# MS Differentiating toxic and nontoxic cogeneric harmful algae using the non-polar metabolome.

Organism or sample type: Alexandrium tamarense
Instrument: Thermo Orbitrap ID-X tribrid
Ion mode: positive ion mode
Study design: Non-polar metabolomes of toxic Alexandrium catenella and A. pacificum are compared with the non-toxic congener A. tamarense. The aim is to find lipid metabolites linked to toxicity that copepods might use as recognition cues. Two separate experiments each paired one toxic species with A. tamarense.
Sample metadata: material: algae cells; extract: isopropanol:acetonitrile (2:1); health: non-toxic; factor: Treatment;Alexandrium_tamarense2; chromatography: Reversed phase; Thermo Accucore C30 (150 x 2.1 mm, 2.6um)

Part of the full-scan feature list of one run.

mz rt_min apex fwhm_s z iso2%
832.740 7.58 5.4e5 3 - -
1228.969 7.58 5.2e5 7 - -
1644.335 7.58 5.0e5 4 1 -
818.724 7.59 3.4e6 3 1 16
954.754 7.59 3.1e6 6 1 26
1663.381 7.59 2.0e6 3 1 110
1108.854 7.59 1.0e6 6 1 -
1618.321 7.59 1.0e6 3 1 50
918.812 7.59 7.8e5 5 1 -
495.441 7.59 6.2e5 4 - -
870.745 7.59 6.2e5 2 - -
882.755 7.59 5.1e5 2 - -
898.750 7.60 3.0e6 4 1 -
898.786 7.60 2.7e6 5 1 16
819.647 7.60 1.4e6 3 1 -
896.770 7.60 1.3e6 4 1 -
1638.369 7.60 8.7e5 3 - -
1669.340 7.60 6.0e5 2 1 -
872.734 7.60 5.0e5 4 - -
752.677 7.61 1.3e6 5 1 -
812.734 7.61 6.0e5 4 - -
861.637 7.61 4.7e5 3 - -
802.692 7.62 2.5e6 9 1 -
828.708 7.62 2.4e6 10 - -
995.788 7.62 2.1e6 3 1 -
726.661 7.62 1.8e6 4 1 -
1721.371 7.62 6.6e5 8 - -
1433.153 7.62 3.3e6 4 1 46
900.744 7.62 2.2e6 4 1 -
1407.137 7.62 1.6e6 5 1 36
1520.093 7.62 1.0e6 4 1 51
838.765 7.62 5.7e5 2 - -
867.784 7.62 5.4e5 4 - -
970.822 7.62 4.8e5 3 - -
920.771 7.63 3.3e6 4 1 -
1459.169 7.63 1.6e6 3 1 60
1673.181 7.63 5.6e5 3 - -
1518.241 7.63 5.5e5 5 - -
736.718 7.64 3.6e6 3 1 19
1767.443 7.64 3.1e6 4 1 -
